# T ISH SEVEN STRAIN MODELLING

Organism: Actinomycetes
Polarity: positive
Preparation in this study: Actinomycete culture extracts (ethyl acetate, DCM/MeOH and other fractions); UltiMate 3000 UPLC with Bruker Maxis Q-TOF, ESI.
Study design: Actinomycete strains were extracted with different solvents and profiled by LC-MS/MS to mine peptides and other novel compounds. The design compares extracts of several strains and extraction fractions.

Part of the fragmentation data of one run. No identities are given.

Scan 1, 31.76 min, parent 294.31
(221.33,100.0)
(202.00,56.1)
(294.29,46.9)
(196.62,32.7)
(73.57,16.1)
(196.70,10.7)
(82.99,5.6)
(87.39,4.3)
(194.40,2.9)
(89.18,2.9)
(152.17,2.6)
(103.00,2.5)

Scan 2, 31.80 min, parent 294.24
(221.33,100.0)
(202.00,57.2)
(294.26,37.4)
(196.62,35.9)
(294.23,22.3)
(201.92,15.6)
(202.08,15.1)
(196.70,11.3)
(73.56,10.3)
(196.54,10.1)
(196.57,7.1)
(82.99,7.0)
(87.39,6.8)
(221.36,5.9)
(221.31,5.4)
(87.41,4.6)
(221.29,4.3)
(294.17,4.1)
(196.67,3.7)
(87.36,3.4)
(202.17,3.3)
(138.01,3.3)
(161.02,3.1)
(147.69,3.1)
(196.59,3.0)
(218.28,2.9)
(251.59,2.6)
(151.88,2.5)

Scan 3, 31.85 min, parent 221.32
(221.31,100.0)
(202.00,56.8)
(196.62,33.5)
(73.58,11.4)
(196.70,10.9)
(196.54,9.7)
(82.99,6.2)
(87.39,5.8)
(196.49,3.5)
(178.48,3.2)
(183.41,2.9)
(80.97,2.6)

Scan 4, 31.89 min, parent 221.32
(221.32,100.0)
(202.00,56.7)
(196.62,30.5)
(73.58,13.6)
(196.70,11.0)
(196.54,10.0)
(87.39,6.5)
(82.99,4.4)
(196.49,3.8)
(87.36,3.7)
(183.56,3.7)
(163.93,2.5)
(191.23,2.4)
(168.99,2.4)
(177.17,2.4)
